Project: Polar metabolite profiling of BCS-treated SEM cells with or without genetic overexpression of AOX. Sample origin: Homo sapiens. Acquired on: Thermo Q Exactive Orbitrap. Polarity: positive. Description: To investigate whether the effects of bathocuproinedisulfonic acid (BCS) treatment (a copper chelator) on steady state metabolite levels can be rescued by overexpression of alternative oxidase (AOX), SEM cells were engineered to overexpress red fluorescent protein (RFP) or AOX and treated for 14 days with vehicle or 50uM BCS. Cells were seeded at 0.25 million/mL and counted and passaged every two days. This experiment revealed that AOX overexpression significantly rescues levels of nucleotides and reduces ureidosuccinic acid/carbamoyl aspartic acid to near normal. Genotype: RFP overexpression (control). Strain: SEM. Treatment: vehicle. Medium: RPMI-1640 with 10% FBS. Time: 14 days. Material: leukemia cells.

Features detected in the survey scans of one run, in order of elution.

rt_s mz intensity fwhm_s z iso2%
244 115.050 7.7e4 22 - -
244 429.951 5.7e4 12 - -
244 240.152 5.6e4 12 - -
244 128.107 4.8e4 35 - -
244 461.205 4.5e4 31 - -
244 413.941 4.4e4 9 - -
244 814.965 4.0e4 12 - -
244 137.046 3.9e4 6 - -
244 356.278 3.5e4 12 - -
245 445.944 5.9e5 69 1 -
245 445.950 5.7e5 64 - -
245 172.060 4.0e5 16 - -
245 111.493 1.3e5 75 - -
245 445.725 1.1e5 35 - -
245 144.174 5.7e4 13 - -
245 138.055 5.2e4 75 - -
245 179.127 4.2e4 26 - -
246 446.008 5.7e5 72 1 -
246 491.981 3.1e5 123 - -
246 155.045 6.9e4 38 - -
246 235.153 6.2e4 15 - -
246 421.321 4.5e4 60 - -
246 212.954 4.4e4 50 - -
246 268.103 4.3e4 10 - -
246 121.086 3.9e4 23 - -
246 213.148 3.7e4 12 - -
248 308.279 4.9e4 15 - -
248 169.122 4.9e4 29 - -
248 211.132 4.7e4 16 - -
248 123.091 4.4e4 12 - -
248 258.073 4.3e4 54 - -
248 172.169 4.3e4 16 - -
249 428.949 1.9e5 62 - -
249 869.936 1.3e5 98 1 -
249 445.925 1.3e5 22 - -
249 157.097 1.2e5 28 - -
249 396.959 1.1e5 60 - -
249 215.066 7.0e4 35 - -
249 161.067 5.8e4 9 - -
249 218.081 5.4e4 16 - -
249 328.009 4.9e4 47 - -
249 538.163 4.4e4 7 - -
249 126.091 4.0e4 51 - -
249 115.123 3.8e4 12 - -
251 338.340 3.7e5 97 - -
251 335.105 2.2e5 22 - -
251 842.942 1.3e5 54 - -
251 90.547 5.5e4 31 - -
251 294.115 5.0e4 53 - -
251 222.112 4.7e4 23 - -
251 162.076 4.4e4 13 - -
252 283.174 4.0e4 40 - -
252 207.159 3.9e4 40 - -
252 112.075 3.5e4 9 - -
254 99.055 3.9e4 15 - -
254 185.164 3.6e4 28 - -
254 188.128 3.6e4 9 - -
255 343.112 3.6e5 42 1 -
255 74.060 2.3e5 22 - -
255 569.170 8.4e4 88 - -
255 611.179 6.6e4 50 - -
255 186.076 5.9e4 20 - -
255 90.107 5.3e4 23 - -
255 112.039 4.9e4 13 - -
255 177.054 3.7e4 6 - -
257 445.934 2.2e5 66 - -
257 502.003 5.1e4 12 - -
257 294.226 3.9e4 37 - -
258 158.190 3.1e5 18 1 -
258 130.050 2.6e5 18 - -
258 449.979 1.9e5 69 - -
258 450.971 8.9e4 10 - -
258 249.184 6.3e4 131 - -
258 438.375 5.0e4 32 - -
258 227.102 5.0e4 12 - -
258 178.035 3.9e4 19 - -
258 251.200 3.8e4 25 - -
258 230.247 3.6e4 13 - -
260 446.002 2.6e5 37 - -
260 413.959 8.7e4 12 - -
260 328.108 5.8e4 53 - -
260 114.055 5.2e4 28 - -
260 144.065 3.9e4 12 - -
261 841.940 4.1e5 53 - -
261 843.938 1.5e5 42 - -
261 768.544 5.5e4 16 - -
261 394.350 5.2e4 50 - -
261 832.234 5.0e4 38 - -
261 285.205 4.8e4 16 - -
261 159.112 3.9e4 19 - -
261 354.334 3.9e4 18 - -
263 155.081 1.3e5 26 - -
263 446.218 5.9e4 18 - -
264 202.107 1.6e5 78 - -
264 90.547 5.9e4 18 - -
264 815.692 5.5e4 15 - -
264 246.114 5.4e4 34 - -
264 365.205 3.8e4 13 - -
264 818.928 3.7e4 13 - -
265 143.081 2.9e5 22 - -
265 335.005 1.2e5 12 - -
265 414.221 7.1e4 16 - -
265 190.143 6.3e4 19 - -
265 337.002 5.8e4 7 - -
265 538.163 5.2e4 32 - -
265 156.138 4.9e4 40 - -
265 382.015 4.4e4 9 - -
265 277.200 3.8e4 6 - -
265 216.159 3.6e4 9 - -
265 188.128 3.5e4 25 - -
267 137.059 1.6e5 16 - -
267 459.973 4.8e4 15 - -
267 283.189 3.9e4 41 - -
268 377.164 1.0e5 16 - -
268 270.278 4.9e4 32 - -
268 198.112 4.3e4 10 - -
268 133.086 4.0e4 44 - -
268 330.336 3.8e4 22 - -
268 271.226 3.5e4 16 - -
270 414.027 2.5e5 34 - -
270 339.343 1.2e5 57 - -
270 413.780 1.2e5 19 - -
270 141.113 8.7e4 18 - -
270 90.108 8.0e4 20 - -
270 216.122 5.1e4 54 - -
270 400.240 4.2e4 26 - -
270 203.055 4.0e4 18 - -
270 221.116 3.5e4 10 - -
271 414.227 1.2e5 34 - -
271 140.107 1.1e5 7 - -
271 166.097 6.2e4 15 - -
271 290.123 5.9e4 22 - -
271 240.152 3.8e4 48 - -
273 276.195 4.8e4 35 - -
273 354.334 4.0e4 28 - -
273 173.092 3.6e4 25 - -
274 210.133 2.1e5 22 - -
274 382.980 5.7e4 56 - -
274 172.141 3.8e4 22 - -
274 141.066 3.5e4 16 - -
276 247.114 1.1e5 15 - -
276 202.017 3.9e4 67 - -
277 414.232 8.9e4 13 - -
277 150.000 8.5e4 26 - -
277 413.787 7.8e4 22 - -
277 760.211 5.1e4 19 - -
277 175.082 4.1e4 18 - -
277 148.096 4.0e4 9 - -
277 275.164 3.8e4 19 - -
277 230.174 3.8e4 34 - -
279 221.121 4.9e5 78 - -
279 492.984 1.1e5 66 - -
279 90.108 8.2e4 12 - -
279 350.985 7.4e4 23 - -
279 115.086 7.2e4 7 - -
279 146.117 5.3e4 37 - -
279 243.054 5.1e4 18 - -
279 235.169 4.9e4 22 - -
279 212.090 4.8e4 10 - -
279 283.078 4.8e4 32 - -
279 759.213 4.5e4 34 - -
279 247.087 4.2e4 28 - -
279 159.149 3.7e4 13 - -
280 576.002 6.0e4 25 - -
280 648.457 4.5e4 21 - -
280 115.050 3.7e4 22 - -
280 139.050 3.5e4 12 - -
282 414.027 3.1e5 7 - -
282 413.774 9.8e4 19 - -
282 130.122 5.3e4 50 - -
282 320.044 5.2e4 54 - -
283 218.138 1.6e5 26 - -
283 281.098 1.5e5 18 - -
283 168.065 4.3e4 20 - -
283 221.138 3.6e4 32 - -
283 162.076 3.5e4 19 - -
285 199.983 1.8e5 66 - -
285 270.102 5.7e4 41 - -
285 308.278 5.6e4 15 - -
285 362.972 4.7e4 26 - -
285 267.195 4.2e4 21 - -
285 169.122 3.7e4 22 - -
286 187.180 5.8e5 15 1 -
286 721.501 4.0e4 15 - -
286 200.037 3.6e4 10 - -
287 184.006 2.2e5 97 - -
287 201.087 1.0e5 41 - -
287 403.003 7.4e4 37 - -
287 330.117 5.0e4 12 - -
287 228.122 4.7e4 16 - -
287 179.063 4.5e4 15 - -
289 193.083 1.2e5 18 - -
289 413.942 6.3e4 16 - -
289 612.176 4.1e4 10 - -
289 94.065 4.1e4 32 - -
290 144.138 1.2e5 41 - -
290 277.200 4.8e4 26 - -
290 253.154 4.2e4 21 - -
292 241.154 1.5e5 31 - -
292 354.012 5.3e4 26 - -
